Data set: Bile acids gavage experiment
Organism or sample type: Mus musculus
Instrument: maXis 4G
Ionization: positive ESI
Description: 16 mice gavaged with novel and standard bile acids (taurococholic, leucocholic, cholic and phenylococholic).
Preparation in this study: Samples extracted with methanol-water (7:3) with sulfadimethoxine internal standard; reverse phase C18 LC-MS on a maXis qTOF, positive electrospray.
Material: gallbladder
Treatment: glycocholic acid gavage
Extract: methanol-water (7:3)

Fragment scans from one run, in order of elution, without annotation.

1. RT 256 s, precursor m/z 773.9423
```
mz[480.276]=100,
mz[481.280]=34,
mz[498.290]=32,
mz[462.265]=31,
mz[516.298]=27,
mz[126.025]=10,
mz[482.272]=9,
mz[463.268]=8,
mz[499.283]=8,
mz[464.259]=5,
mz[337.249]=4,
mz[517.309]=4,
mz[355.264]=4,
mz[483.279]=3
```

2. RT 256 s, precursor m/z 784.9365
```
mz[480.277]=100,
mz[538.283]=36,
mz[481.275]=31,
mz[516.304]=25,
mz[462.264]=23,
mz[498.295]=19,
mz[539.290]=18,
mz[517.302]=15,
mz[126.025]=10,
mz[499.286]=9,
mz[540.298]=9,
mz[536.271]=8,
mz[483.269]=7,
mz[482.272]=6
```

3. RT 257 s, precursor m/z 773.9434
```
mz[480.277]=100,
mz[481.281]=24,
mz[462.269]=18,
mz[516.300]=16,
mz[498.289]=14,
mz[482.281]=10,
mz[463.273]=5,
mz[480.224]=5,
mz[499.294]=4,
mz[356.264]=4,
mz[517.288]=4,
mz[450.265]=3,
mz[464.244]=3,
mz[337.248]=3
```

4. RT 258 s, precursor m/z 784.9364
```
mz[480.275]=100,
mz[538.279]=80,
mz[481.280]=35,
mz[462.267]=26,
mz[498.287]=25,
mz[539.285]=18,
mz[516.290]=13,
mz[540.271]=10,
mz[463.267]=10,
mz[502.254]=8,
mz[482.290]=8,
mz[499.296]=6,
mz[484.284]=5,
mz[517.322]=5
```

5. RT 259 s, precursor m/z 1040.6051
```
mz[480.275]=100,
mz[1031.590]=66,
mz[516.298]=63,
mz[1032.594]=41,
mz[481.280]=32,
mz[538.279]=27,
mz[1033.604]=25,
mz[533.329]=21,
mz[498.287]=19,
mz[482.270]=16,
mz[539.288]=15,
mz[517.302]=13,
mz[1034.598]=10,
mz[518.304]=6
```

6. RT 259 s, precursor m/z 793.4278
```
mz[480.276]=100,
mz[538.279]=64,
mz[481.279]=28,
mz[498.287]=19,
mz[462.269]=18,
mz[482.280]=13,
mz[539.287]=13,
mz[516.291]=12,
mz[126.026]=9,
mz[463.267]=8,
mz[499.299]=8,
mz[540.289]=7,
mz[337.251]=7,
mz[533.320]=7
```

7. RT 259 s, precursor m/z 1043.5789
```
mz[480.276]=100,
mz[1031.595]=57,
mz[516.297]=50,
mz[1032.603]=39,
mz[481.279]=24,
mz[498.287]=22,
mz[538.281]=20,
mz[1033.598]=18,
mz[517.299]=14,
mz[533.320]=8,
mz[462.266]=8,
mz[1034.585]=8,
mz[539.276]=7,
mz[482.269]=6
```

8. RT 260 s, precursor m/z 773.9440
```
mz[480.275]=100,
mz[481.279]=29,
mz[498.286]=24,
mz[462.265]=18,
mz[516.298]=8,
mz[482.276]=8,
mz[499.289]=6,
mz[463.268]=6,
mz[126.025]=3,
mz[355.262]=3,
mz[337.251]=3,
mz[483.279]=2,
mz[517.301]=2
```

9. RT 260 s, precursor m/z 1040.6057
```
mz[1031.587]=100,
mz[480.273]=87,
mz[1032.594]=49,
mz[498.285]=35,
mz[516.298]=33,
mz[538.279]=27,
mz[481.277]=27,
mz[1033.601]=18,
mz[533.324]=9,
mz[539.280]=9,
mz[499.287]=9,
mz[517.298]=7,
mz[482.278]=7,
mz[1034.582]=7
```

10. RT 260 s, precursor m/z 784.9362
```
mz[480.275]=100,
mz[481.280]=33,
mz[538.279]=32,
mz[498.285]=26,
mz[516.299]=22,
mz[462.261]=14,
mz[499.289]=10,
mz[539.278]=9,
mz[517.301]=8,
mz[482.273]=8,
mz[533.328]=8,
mz[126.025]=4,
mz[463.264]=4,
mz[540.279]=4
```

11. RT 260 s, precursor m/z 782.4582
```
mz[480.276]=100,
mz[481.279]=31,
mz[498.286]=30,
mz[538.278]=25,
mz[516.298]=25,
mz[462.266]=16,
mz[482.278]=9,
mz[517.294]=8,
mz[539.281]=7,
mz[499.295]=7,
mz[463.270]=6,
mz[533.321]=6,
mz[500.291]=4
```

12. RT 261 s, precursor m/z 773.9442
```
mz[480.276]=100,
mz[481.277]=28,
mz[498.286]=26,
mz[462.264]=20,
mz[516.295]=10,
mz[482.276]=7,
mz[499.288]=7,
mz[463.268]=5,
mz[126.024]=5,
mz[337.251]=3,
mz[500.284]=3,
mz[517.295]=3,
mz[355.258]=2,
mz[483.273]=2
```

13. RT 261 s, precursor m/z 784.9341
```
mz[480.276]=100,
mz[538.278]=35,
mz[481.278]=31,
mz[498.289]=26,
mz[462.265]=21,
mz[516.295]=15,
mz[539.280]=14,
mz[499.288]=10,
mz[482.279]=10,
mz[126.025]=8,
mz[463.265]=6,
mz[517.307]=5,
mz[355.258]=5,
mz[533.321]=5
```

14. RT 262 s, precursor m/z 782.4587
```
mz[480.276]=100,
mz[498.285]=25,
mz[516.296]=25,
mz[481.281]=24,
mz[538.276]=24,
mz[462.265]=16,
mz[533.319]=9,
mz[463.267]=7,
mz[499.293]=7,
mz[539.289]=6,
mz[482.275]=6,
mz[517.300]=5,
mz[450.258]=4,
mz[518.295]=3
```

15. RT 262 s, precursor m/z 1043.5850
```
mz[480.274]=100,
mz[1031.589]=79,
mz[538.279]=46,
mz[498.288]=35,
mz[481.272]=33,
mz[516.296]=31,
mz[1032.600]=30,
mz[1033.593]=24,
mz[533.316]=18,
mz[517.299]=18,
mz[462.265]=16,
mz[500.280]=14,
mz[482.278]=13,
mz[1029.589]=11
```

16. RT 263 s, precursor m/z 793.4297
```
mz[480.275]=100,
mz[538.279]=80,
mz[498.286]=36,
mz[462.266]=31,
mz[516.302]=29,
mz[481.287]=26,
mz[539.284]=15,
mz[533.326]=14,
mz[517.292]=13,
mz[499.287]=12,
mz[463.268]=9,
mz[518.299]=8,
mz[534.327]=8,
mz[480.215]=6
```

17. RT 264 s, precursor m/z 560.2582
```
mz[560.264]=100,
mz[126.027]=9,
mz[355.259]=8,
mz[558.249]=7,
mz[136.066]=5,
mz[540.249]=5,
mz[533.170]=5,
mz[147.123]=4,
mz[379.243]=4,
mz[202.120]=4,
mz[464.251]=4
```

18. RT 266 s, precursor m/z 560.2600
```
mz[558.254]=100,
mz[353.240]=30,
mz[451.256]=28,
mz[110.074]=28,
mz[462.306]=24,
mz[333.214]=23,
mz[169.085]=22,
mz[438.276]=22,
mz[446.216]=22
```

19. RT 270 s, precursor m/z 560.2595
```
mz[560.260]=100,
mz[558.245]=34,
mz[337.262]=8,
mz[442.180]=6,
mz[520.283]=6,
mz[542.251]=6,
mz[502.231]=6,
mz[145.102]=5,
mz[175.110]=5,
mz[355.077]=5
```

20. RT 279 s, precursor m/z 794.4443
```
mz[538.280]=100,
mz[462.267]=57,
mz[480.276]=57,
mz[516.298]=32,
mz[498.280]=25,
mz[481.281]=24,
mz[499.295]=21,
mz[539.283]=20,
mz[533.326]=17,
mz[463.269]=17,
mz[464.268]=14,
mz[517.301]=9,
mz[534.328]=7,
mz[482.275]=6
```

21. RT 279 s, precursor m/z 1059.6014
```
mz[516.298]=100,
mz[533.325]=82,
mz[1031.593]=67,
mz[498.285]=46,
mz[1032.583]=45,
mz[517.301]=36,
mz[480.283]=33,
mz[1053.573]=30,
mz[1054.577]=27,
mz[534.324]=23,
mz[1055.561]=22,
mz[1033.594]=20,
mz[462.267]=18,
mz[538.275]=16
```

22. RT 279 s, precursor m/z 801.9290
```
mz[462.267]=100,
mz[516.298]=89,
mz[498.288]=83,
mz[480.277]=65,
mz[538.276]=43,
mz[533.322]=41,
mz[499.290]=40,
mz[481.276]=31,
mz[517.296]=28,
mz[463.271]=23,
mz[464.272]=17,
mz[518.304]=15,
mz[482.279]=12,
mz[539.283]=11
```

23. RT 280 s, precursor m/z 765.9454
```
mz[462.264]=100,
mz[480.276]=86,
mz[498.289]=78,
mz[516.297]=52,
mz[464.276]=36,
mz[463.267]=28,
mz[499.290]=27,
mz[517.300]=23,
mz[465.267]=13,
mz[482.276]=13,
mz[337.245]=12,
mz[481.275]=12,
mz[500.283]=11,
mz[136.121]=6
```

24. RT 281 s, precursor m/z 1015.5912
```
mz[462.263]=100,
mz[480.278]=97,
mz[498.288]=66,
mz[516.297]=36,
mz[463.271]=29,
mz[499.292]=26,
mz[481.277]=26,
mz[464.277]=14,
mz[517.298]=13,
mz[500.294]=12,
mz[337.248]=12,
mz[482.281]=9,
mz[466.275]=5,
mz[538.267]=4
```

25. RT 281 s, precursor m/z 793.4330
```
mz[538.281]=100,
mz[462.264]=70,
mz[480.276]=68,
mz[516.295]=65,
mz[498.288]=53,
mz[533.324]=32,
mz[540.276]=22,
mz[463.269]=21,
mz[539.288]=21,
mz[481.276]=17,
mz[517.299]=16,
mz[499.287]=16,
mz[482.271]=14,
mz[464.276]=10
```

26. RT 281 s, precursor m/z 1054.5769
```
mz[538.279]=100,
mz[480.277]=42,
mz[498.287]=38,
mz[462.266]=35,
mz[516.295]=30,
mz[539.291]=24,
mz[1031.591]=21,
mz[499.290]=18,
mz[481.285]=16,
mz[517.301]=13,
mz[463.267]=13,
mz[540.282]=12,
mz[1054.573]=11,
mz[1033.591]=11
```

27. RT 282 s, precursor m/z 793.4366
```
mz[538.279]=100,
mz[480.276]=75,
mz[462.265]=63,
mz[516.299]=57,
mz[498.288]=51,
mz[539.281]=35,
mz[499.291]=30,
mz[533.325]=26,
mz[463.273]=23,
mz[517.300]=22,
mz[481.280]=20,
mz[540.282]=12,
mz[534.321]=11,
mz[337.250]=11
```

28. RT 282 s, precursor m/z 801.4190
```
mz[462.265]=100,
mz[498.290]=68,
mz[480.273]=66,
mz[516.297]=55,
mz[538.278]=28,
mz[517.301]=23,
mz[481.279]=21,
mz[463.280]=19,
mz[533.322]=16,
mz[534.330]=16,
mz[499.308]=14,
mz[499.286]=14,
mz[551.195]=10,
mz[520.267]=10
```

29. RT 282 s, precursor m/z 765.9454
```
mz[462.264]=100,
mz[480.277]=65,
mz[516.296]=37,
mz[498.275]=31,
mz[464.278]=21,
mz[481.286]=20,
mz[499.286]=19,
mz[463.272]=18,
mz[500.299]=12,
mz[517.302]=11,
mz[482.281]=8,
mz[464.217]=7,
mz[465.273]=6,
mz[337.245]=6
```

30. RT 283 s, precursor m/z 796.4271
```
mz[538.280]=100,
mz[480.276]=74,
mz[462.268]=68,
mz[498.282]=53,
mz[539.282]=46,
mz[516.297]=43,
mz[533.322]=33,
mz[481.277]=25,
mz[517.305]=21,
mz[463.266]=20,
mz[499.293]=15,
mz[464.259]=14,
mz[541.271]=10,
mz[337.254]=9
```

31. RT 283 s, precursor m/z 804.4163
```
mz[462.265]=100,
mz[516.300]=75,
mz[498.288]=74,
mz[480.277]=63,
mz[538.284]=63,
mz[463.262]=60,
mz[517.294]=25,
mz[539.284]=23,
mz[481.282]=23,
mz[533.322]=22,
mz[499.292]=14,
mz[500.285]=13,
mz[464.257]=11,
mz[560.270]=11
```

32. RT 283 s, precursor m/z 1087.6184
```
mz[538.281]=100,
mz[1053.569]=70,
mz[539.283]=41,
mz[1054.577]=34,
mz[551.203]=30,
mz[498.280]=25,
mz[1055.578]=23,
mz[480.272]=19,
mz[516.303]=17,
mz[463.280]=17,
mz[540.277]=16,
mz[1051.504]=15,
mz[533.189]=15,
mz[1032.612]=15
```

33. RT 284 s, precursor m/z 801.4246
```
mz[462.267]=100,
mz[498.286]=88,
mz[480.277]=58,
mz[516.294]=53,
mz[533.328]=39,
mz[517.302]=37,
mz[538.281]=33,
mz[463.267]=26,
mz[499.287]=22,
mz[539.277]=13,
mz[481.277]=12,
mz[500.286]=12,
mz[464.275]=11,
mz[534.330]=10
```

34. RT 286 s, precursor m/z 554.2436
```
mz[554.247]=100,
mz[148.004]=25,
mz[520.263]=13,
mz[502.258]=11,
mz[536.231]=11,
mz[395.255]=10,
mz[538.282]=9,
mz[413.267]=9,
mz[484.245]=8,
mz[485.252]=6,
mz[500.212]=6,
mz[537.232]=5,
mz[518.235]=4,
mz[503.264]=4
```

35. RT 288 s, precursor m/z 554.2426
```
mz[554.244]=100,
mz[148.008]=30,
mz[484.252]=23,
mz[502.263]=22,
mz[536.237]=18,
mz[520.266]=17,
mz[395.255]=17,
mz[413.270]=14,
mz[337.247]=13,
mz[538.260]=8,
mz[537.232]=6,
mz[539.287]=6,
mz[463.269]=5,
mz[518.229]=5
```

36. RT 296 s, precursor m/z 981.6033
```
mz[466.315]=100,
mz[430.293]=89,
mz[412.284]=70,
mz[448.304]=61,
mz[498.281]=48,
mz[462.263]=34,
mz[431.297]=33,
mz[480.281]=27,
mz[413.288]=25,
mz[467.315]=23,
mz[481.287]=20,
mz[516.295]=17,
mz[463.260]=17,
mz[499.285]=13
```

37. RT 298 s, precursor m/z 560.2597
```
mz[560.261]=100,
mz[183.119]=6,
mz[157.064]=5,
mz[121.097]=5,
mz[557.250]=5,
mz[462.270]=5,
mz[237.165]=5,
mz[142.939]=4,
mz[189.163]=4,
mz[261.095]=4,
mz[482.353]=4,
mz[558.209]=4,
mz[384.770]=4,
mz[504.271]=4
```

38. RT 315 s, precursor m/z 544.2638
```
mz[544.267]=100,
mz[526.271]=6,
mz[464.269]=5,
mz[267.187]=4,
mz[228.160]=4,
mz[232.997]=4,
mz[445.260]=4,
mz[148.001]=4,
mz[207.065]=4,
mz[527.257]=4
```

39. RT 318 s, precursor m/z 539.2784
```
mz[148.006]=100,
mz[395.255]=34,
mz[413.259]=16,
mz[502.258]=16,
mz[484.247]=15,
mz[504.276]=13,
mz[520.254]=11,
mz[337.254]=11,
mz[486.261]=9,
mz[377.239]=9,
mz[414.278]=8,
mz[135.006]=7,
mz[464.278]=7,
mz[149.011]=7
```

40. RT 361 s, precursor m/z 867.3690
```
mz[453.166]=100,
mz[454.168]=33,
mz[455.165]=13,
mz[437.192]=11,
mz[438.192]=4,
mz[456.163]=4,
mz[157.138]=2,
mz[135.006]=2,
mz[229.098]=2,
mz[489.984]=2,
mz[175.038]=2,
mz[354.131]=2
```

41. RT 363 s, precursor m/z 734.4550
```
mz[437.191]=100,
mz[184.074]=62,
mz[438.197]=27,
mz[439.204]=7,
mz[437.135]=6,
mz[132.990]=5,
mz[331.015]=5,
mz[339.826]=5,
mz[732.607]=5
```

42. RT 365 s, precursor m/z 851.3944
```
mz[437.190]=100,
mz[438.200]=25,
mz[808.005]=21,
mz[438.135]=7,
mz[809.001]=6,
mz[137.059]=6,
mz[646.881]=6,
mz[516.310]=6,
mz[316.146]=6,
mz[159.107]=6,
mz[228.130]=5,
mz[238.125]=5,
mz[538.153]=5,
mz[329.092]=5
```

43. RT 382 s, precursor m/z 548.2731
```
mz[184.074]=100,
mz[505.234]=29,
mz[185.078]=17,
mz[104.110]=16,
mz[186.083]=15,
mz[86.105]=9,
mz[506.240]=8,
mz[485.210]=8,
mz[139.080]=7,
mz[272.964]=7,
mz[223.069]=6,
mz[385.271]=6,
mz[121.098]=6,
mz[109.075]=6
```

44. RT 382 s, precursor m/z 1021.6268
```
mz[520.338]=100,
mz[542.325]=33,
mz[521.340]=27,
mz[566.312]=13,
mz[104.111]=10,
mz[184.078]=9,
mz[524.272]=7,
mz[105.112]=7,
mz[543.312]=6,
mz[483.251]=6,
mz[509.258]=5,
mz[521.254]=5,
mz[294.175]=5,
mz[167.040]=5
```

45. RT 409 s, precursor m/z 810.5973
```
mz[184.074]=100,
mz[146.981]=13,
mz[185.077]=11,
mz[135.005]=7,
mz[86.105]=5,
mz[102.058]=5,
mz[314.995]=5,
mz[427.164]=5,
mz[456.028]=5,
mz[582.801]=5,
mz[237.109]=5,
mz[140.070]=4,
mz[120.085]=4,
mz[455.234]=4
```

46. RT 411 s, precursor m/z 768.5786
```
mz[184.073]=100,
mz[627.534]=14,
mz[185.075]=12,
mz[86.099]=6,
mz[177.148]=6,
mz[186.077]=5,
mz[146.987]=5,
mz[456.338]=5,
mz[239.117]=5
```

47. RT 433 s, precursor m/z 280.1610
```
mz[149.026]=100,
mz[150.030]=12,
mz[121.032]=11,
mz[122.042]=9,
mz[167.035]=9,
mz[219.077]=6,
mz[111.044]=3,
mz[112.050]=3
```

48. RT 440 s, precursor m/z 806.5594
```
mz[184.074]=100,
mz[806.555]=19,
mz[625.490]=10,
mz[135.003]=10,
mz[185.077]=8,
mz[747.494]=8,
mz[749.507]=7,
mz[426.989]=7,
mz[341.298]=7,
mz[601.654]=6,
mz[451.227]=6,
mz[220.135]=6,
mz[750.508]=6,
mz[342.836]=6
```

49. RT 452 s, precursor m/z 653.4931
```
mz[325.233]=100,
mz[351.249]=75,
mz[326.237]=17,
mz[352.249]=17,
mz[135.006]=11,
mz[184.076]=10,
mz[299.153]=7,
mz[323.210]=7,
mz[109.109]=6,
mz[325.190]=6,
mz[321.245]=6,
mz[326.165]=5,
mz[211.046]=5,
mz[325.156]=5
```

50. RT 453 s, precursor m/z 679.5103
```
mz[351.248]=100,
mz[352.252]=22,
mz[375.247]=12,
mz[353.253]=6,
mz[184.073]=6,
mz[241.082]=2,
mz[327.098]=2,
mz[376.241]=2,
mz[135.001]=2,
mz[371.203]=2,
mz[158.021]=2,
mz[325.222]=2
```

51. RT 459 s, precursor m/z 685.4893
```
mz[353.254]=100,
mz[352.253]=65,
mz[351.249]=59,
mz[237.219]=41,
mz[385.187]=38,
mz[354.261]=22,
mz[387.178]=18,
mz[386.182]=13,
mz[329.279]=13,
mz[311.267]=13,
mz[387.205]=12,
mz[357.722]=11,
mz[237.165]=9,
mz[219.214]=9
```

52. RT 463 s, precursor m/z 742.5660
```
mz[184.074]=100,
mz[270.977]=14,
mz[185.076]=11,
mz[603.532]=11,
mz[351.255]=10,
mz[367.209]=6,
mz[339.133]=6,
mz[599.508]=6,
mz[134.998]=6,
mz[343.219]=5,
mz[367.058]=5,
mz[137.132]=5,
mz[146.985]=5,
mz[425.258]=5
```

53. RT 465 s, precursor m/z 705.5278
```
mz[377.264]=100,
mz[351.248]=82,
mz[184.075]=40,
mz[378.266]=23,
mz[352.252]=18,
mz[353.254]=5,
mz[375.248]=3,
mz[185.075]=3,
mz[379.267]=3
```

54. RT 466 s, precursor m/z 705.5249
```
mz[377.265]=100,
mz[351.249]=75,
mz[184.074]=30,
mz[378.268]=23,
mz[352.251]=20,
mz[353.257]=3,
mz[379.271]=3
```

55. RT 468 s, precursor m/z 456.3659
```
mz[118.090]=100,
mz[339.289]=16,
mz[456.370]=12,
mz[231.214]=7,
mz[142.996]=5,
mz[118.069]=5,
mz[241.071]=5,
mz[133.073]=5,
mz[265.162]=5,
mz[119.097]=5,
mz[123.036]=5,
mz[135.111]=4
```

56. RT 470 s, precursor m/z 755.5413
```
mz[401.265]=100,
mz[184.074]=48,
mz[377.263]=26,
mz[402.265]=21,
mz[361.269]=4,
mz[378.268]=4,
mz[146.984]=3,
mz[570.527]=2,
mz[397.248]=2,
mz[403.270]=2,
mz[307.294]=2
```

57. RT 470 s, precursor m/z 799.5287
```
mz[377.265]=100,
mz[184.074]=39,
mz[378.270]=21,
mz[379.272]=2,
mz[411.205]=2,
mz[90.982]=2
```

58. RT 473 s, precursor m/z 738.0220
```
mz[184.075]=100,
mz[263.236]=63,
mz[411.202]=56,
mz[378.267]=41,
mz[379.277]=37,
mz[245.229]=32,
mz[380.271]=29,
mz[377.272]=24,
mz[337.269]=24,
mz[264.242]=14,
mz[413.201]=14,
mz[409.192]=12,
mz[412.206]=10,
mz[734.563]=10
```

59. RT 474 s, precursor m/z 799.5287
```
mz[377.265]=100,
mz[184.075]=40,
mz[378.265]=34,
mz[185.078]=6,
mz[379.272]=5,
mz[399.244]=3,
mz[209.084]=3,
mz[177.117]=2,
mz[445.245]=2,
mz[149.019]=2,
mz[181.093]=2,
mz[455.273]=2
```

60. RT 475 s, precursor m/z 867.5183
```
mz[377.265]=100,
mz[378.271]=28,
mz[184.075]=16,
mz[161.019]=5,
mz[158.967]=5,
mz[89.062]=4,
mz[133.099]=3,
mz[158.943]=3,
mz[244.989]=3,
mz[263.245]=3,
mz[515.230]=3,
mz[90.983]=3,
mz[145.120]=3,
mz[189.145]=3
```

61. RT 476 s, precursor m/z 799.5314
```
mz[377.264]=100,
mz[184.075]=94,
mz[378.267]=16,
mz[379.270]=9,
mz[201.012]=4,
mz[146.973]=4,
mz[105.096]=4,
mz[325.181]=4,
mz[164.010]=4,
mz[185.074]=4,
mz[150.139]=4,
mz[399.245]=4,
mz[216.005]=3,
mz[133.086]=3
```

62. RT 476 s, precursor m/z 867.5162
```
mz[377.263]=100,
mz[378.270]=17,
mz[184.075]=15,
mz[162.917]=5,
mz[145.101]=5,
mz[367.166]=4,
mz[327.028]=4,
mz[192.077]=4,
mz[317.208]=4,
mz[650.379]=4,
mz[253.171]=3,
mz[279.081]=3
```

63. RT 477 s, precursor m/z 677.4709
```
mz[323.195]=100,
mz[184.074]=14,
mz[324.202]=11,
mz[321.242]=3,
mz[378.269]=2
```

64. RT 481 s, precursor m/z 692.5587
```
mz[184.075]=100,
mz[365.265]=18,
mz[335.145]=14,
mz[185.078]=12,
mz[148.045]=5,
mz[135.010]=5,
mz[351.246]=5,
mz[268.952]=4,
mz[188.117]=4,
mz[341.159]=4,
mz[274.178]=4,
mz[225.114]=4,
mz[337.168]=4,
mz[233.015]=4
```

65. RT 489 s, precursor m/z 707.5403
```
mz[184.074]=100,
mz[377.265]=47,
mz[378.272]=21,
mz[191.125]=6,
mz[186.080]=5,
mz[185.070]=5,
mz[133.094]=4,
mz[135.007]=4,
mz[291.157]=4,
mz[350.279]=4,
mz[195.098]=4,
mz[243.032]=4,
mz[181.053]=3,
mz[186.033]=3
```

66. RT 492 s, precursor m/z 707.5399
```
mz[377.265]=100,
mz[378.268]=22,
mz[184.075]=19,
mz[353.264]=11,
mz[379.276]=4,
mz[374.208]=2,
mz[373.213]=2
```

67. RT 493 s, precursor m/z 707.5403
```
mz[377.263]=100,
mz[378.268]=30,
mz[184.075]=21,
mz[353.263]=18,
mz[379.278]=7,
mz[354.269]=3
```

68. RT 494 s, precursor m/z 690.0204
```
mz[184.075]=100,
mz[354.268]=57,
mz[356.275]=33,
mz[239.239]=27,
mz[355.272]=24,
mz[313.271]=22,
mz[353.266]=22,
mz[479.249]=13,
mz[405.213]=10,
mz[314.280]=9,
mz[221.232]=8,
mz[387.204]=8,
mz[226.951]=8,
mz[123.042]=8
```

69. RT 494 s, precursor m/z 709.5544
```
mz[353.264]=100,
mz[379.280]=81,
mz[377.265]=70,
mz[354.267]=27,
mz[380.283]=25,
mz[378.270]=18,
mz[184.074]=8,
mz[381.288]=5
```

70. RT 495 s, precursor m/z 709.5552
```
mz[353.264]=100,
mz[379.280]=71,
mz[354.268]=21,
mz[380.284]=16,
mz[377.264]=9,
mz[381.286]=4,
mz[184.074]=3,
mz[355.269]=3
```

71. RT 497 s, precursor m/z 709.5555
```
mz[353.265]=100,
mz[379.280]=76,
mz[354.267]=20,
mz[380.283]=15,
mz[377.266]=6,
mz[184.075]=4,
mz[355.272]=3,
mz[381.281]=3
```

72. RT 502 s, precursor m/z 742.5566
```
mz[184.074]=100,
mz[381.287]=74,
mz[380.281]=55,
mz[413.218]=31,
mz[379.282]=30,
mz[265.257]=28,
mz[415.213]=26,
mz[603.531]=23,
mz[382.288]=22,
mz[247.244]=17,
mz[339.285]=13,
mz[357.305]=12,
mz[266.258]=12,
mz[385.258]=11
```

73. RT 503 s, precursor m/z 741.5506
```
mz[380.283]=100,
mz[381.286]=88,
mz[379.280]=61,
mz[382.287]=29,
mz[184.073]=15,
mz[413.221]=10,
mz[265.253]=9,
mz[339.288]=5,
mz[415.216]=5,
mz[383.295]=5,
mz[414.226]=3,
mz[357.301]=3,
mz[603.537]=3,
mz[385.255]=2
```

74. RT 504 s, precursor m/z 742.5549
```
mz[184.074]=100,
mz[381.287]=37,
mz[413.220]=29,
mz[603.532]=28,
mz[380.284]=22,
mz[265.251]=20,
mz[379.276]=17,
mz[382.288]=12,
mz[266.257]=10,
mz[185.079]=9,
mz[357.303]=9,
mz[387.180]=8,
mz[339.286]=7,
mz[414.214]=7
```

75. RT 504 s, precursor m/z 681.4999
```
mz[325.209]=100,
mz[326.210]=29,
mz[184.074]=20,
mz[323.148]=13,
mz[123.044]=6,
mz[325.155]=5,
mz[125.005]=5,
mz[319.139]=5,
mz[147.104]=4,
mz[394.290]=4,
mz[177.165]=4,
mz[433.327]=3
```

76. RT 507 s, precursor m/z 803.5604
```
mz[379.280]=100,
mz[184.075]=79,
mz[380.277]=19,
mz[185.079]=10,
mz[623.492]=8,
mz[749.504]=5,
mz[325.220]=5,
mz[380.219]=5,
mz[415.226]=5,
mz[222.122]=4,
mz[747.489]=4,
mz[135.003]=3,
mz[117.094]=3,
mz[86.105]=3
```

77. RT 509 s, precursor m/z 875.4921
```
mz[379.279]=100,
mz[380.280]=40,
mz[184.076]=17,
mz[158.967]=11,
mz[162.907]=9,
mz[808.576]=7,
mz[326.218]=6,
mz[630.358]=6,
mz[295.168]=6,
mz[742.511]=6,
mz[809.577]=6,
mz[131.073]=5,
mz[516.933]=5,
mz[146.985]=5
```

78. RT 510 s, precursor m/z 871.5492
```
mz[379.277]=100,
mz[184.071]=18,
mz[380.280]=13,
mz[158.965]=12,
mz[191.129]=10,
mz[150.140]=9,
mz[89.063]=8,
mz[87.053]=7,
mz[173.102]=7,
mz[234.120]=7,
mz[359.916]=7,
mz[153.118]=6,
mz[179.105]=6,
mz[133.092]=6
```

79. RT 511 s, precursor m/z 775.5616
```
mz[419.275]=100,
mz[184.074]=87,
mz[420.281]=21,
mz[421.279]=7,
mz[185.078]=7,
mz[379.283]=6,
mz[380.286]=4,
mz[164.009]=4,
mz[385.272]=4,
mz[191.132]=3,
mz[773.572]=3,
mz[147.106]=3,
mz[773.540]=3,
mz[133.091]=3
```

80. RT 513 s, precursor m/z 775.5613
```
mz[184.074]=100,
mz[419.276]=27,
mz[420.275]=11,
mz[185.078]=9,
mz[133.091]=6,
mz[386.268]=4,
mz[379.280]=3,
mz[385.272]=3,
mz[772.546]=3,
mz[177.112]=3,
mz[379.204]=3,
mz[759.573]=3,
mz[637.553]=3,
mz[120.969]=3
```

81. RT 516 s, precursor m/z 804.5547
```
mz[184.075]=100,
mz[146.985]=52,
mz[379.286]=22,
mz[749.500]=18,
mz[603.526]=17,
mz[747.491]=16,
mz[623.500]=15,
mz[625.515]=13,
mz[86.103]=13,
mz[748.500]=13,
mz[147.104]=12,
mz[191.125]=11,
mz[133.091]=11,
mz[451.294]=10
```

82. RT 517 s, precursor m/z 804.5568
```
mz[184.075]=100,
mz[146.984]=29,
mz[623.495]=16,
mz[747.495]=11,
mz[625.520]=11,
mz[185.075]=9,
mz[748.507]=8,
mz[749.521]=7,
mz[804.546]=7,
mz[379.289]=6,
mz[147.105]=6,
mz[624.496]=5,
mz[750.492]=5,
mz[177.113]=5
```

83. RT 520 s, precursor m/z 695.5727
```
mz[184.073]=100,
mz[379.281]=17,
mz[185.076]=14,
mz[135.006]=11,
mz[87.049]=9,
mz[270.981]=8,
mz[339.284]=6,
mz[309.279]=5,
mz[207.101]=4,
mz[345.151]=4,
mz[155.073]=4,
mz[197.073]=4,
mz[217.024]=3,
mz[551.474]=3
```

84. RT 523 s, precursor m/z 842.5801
```
mz[184.075]=100,
mz[133.089]=14,
mz[842.581]=10,
mz[655.479]=9,
mz[177.114]=8,
mz[840.544]=8,
mz[123.040]=8,
mz[779.483]=8,
mz[367.221]=8,
mz[780.490]=7,
mz[482.244]=6,
mz[379.278]=6,
mz[305.980]=6,
mz[656.540]=6
```

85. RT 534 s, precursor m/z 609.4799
```
mz[327.227]=100,
mz[328.227]=23,
mz[184.074]=12,
mz[209.088]=7,
mz[200.961]=5,
mz[293.280]=5,
mz[323.132]=5,
mz[195.133]=5,
mz[340.216]=5,
mz[369.345]=5,
mz[313.127]=4,
mz[328.162]=4,
mz[329.232]=4,
mz[138.072]=4
```

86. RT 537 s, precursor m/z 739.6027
```
mz[381.296]=100,
mz[184.074]=46,
mz[382.301]=28,
mz[146.984]=7,
mz[383.301]=5,
mz[185.078]=3,
mz[535.511]=3,
mz[681.473]=2,
mz[381.223]=2,
mz[133.092]=2,
mz[379.289]=2
```

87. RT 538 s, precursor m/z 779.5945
```
mz[421.289]=100,
mz[184.074]=87,
mz[422.295]=30,
mz[186.079]=10,
mz[133.086]=9,
mz[146.981]=9,
mz[381.294]=7,
mz[185.076]=6,
mz[599.491]=6,
mz[205.143]=6,
mz[86.103]=6,
mz[721.483]=6,
mz[148.106]=5,
mz[597.478]=5
```

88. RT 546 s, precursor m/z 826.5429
```
mz[184.075]=100,
mz[133.085]=15,
mz[191.130]=14,
mz[177.108]=11,
mz[101.064]=10,
mz[146.989]=10,
mz[329.197]=9,
mz[644.459]=8,
mz[767.482]=8,
mz[185.077]=7,
mz[187.135]=7,
mz[307.186]=7,
mz[347.290]=7,
mz[163.132]=6
```

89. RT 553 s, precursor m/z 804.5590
```
mz[184.074]=100,
mz[146.984]=33,
mz[133.088]=15,
mz[749.504]=14,
mz[86.102]=11,
mz[625.506]=11,
mz[185.078]=8,
mz[205.144]=7,
mz[103.077]=7,
mz[623.504]=6,
mz[177.110]=6,
mz[159.142]=5,
mz[603.523]=5,
mz[135.004]=5
```

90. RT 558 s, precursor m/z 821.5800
```
mz[184.075]=100,
mz[133.090]=24,
mz[185.070]=14,
mz[89.067]=13,
mz[103.082]=11,
mz[161.123]=10,
mz[191.134]=10,
mz[146.983]=9,
mz[199.091]=9,
mz[147.102]=8,
mz[765.492]=8,
mz[279.169]=7,
mz[101.063]=7,
mz[159.142]=7
```

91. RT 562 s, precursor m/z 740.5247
```
mz[184.075]=100,
mz[146.985]=26,
mz[599.512]=23,
mz[600.505]=20,
mz[185.077]=11,
mz[682.480]=9,
mz[603.530]=8,
mz[681.480]=8,
mz[601.508]=7,
mz[159.138]=6,
mz[173.153]=5,
mz[191.133]=5,
mz[313.262]=5,
mz[147.991]=5
```
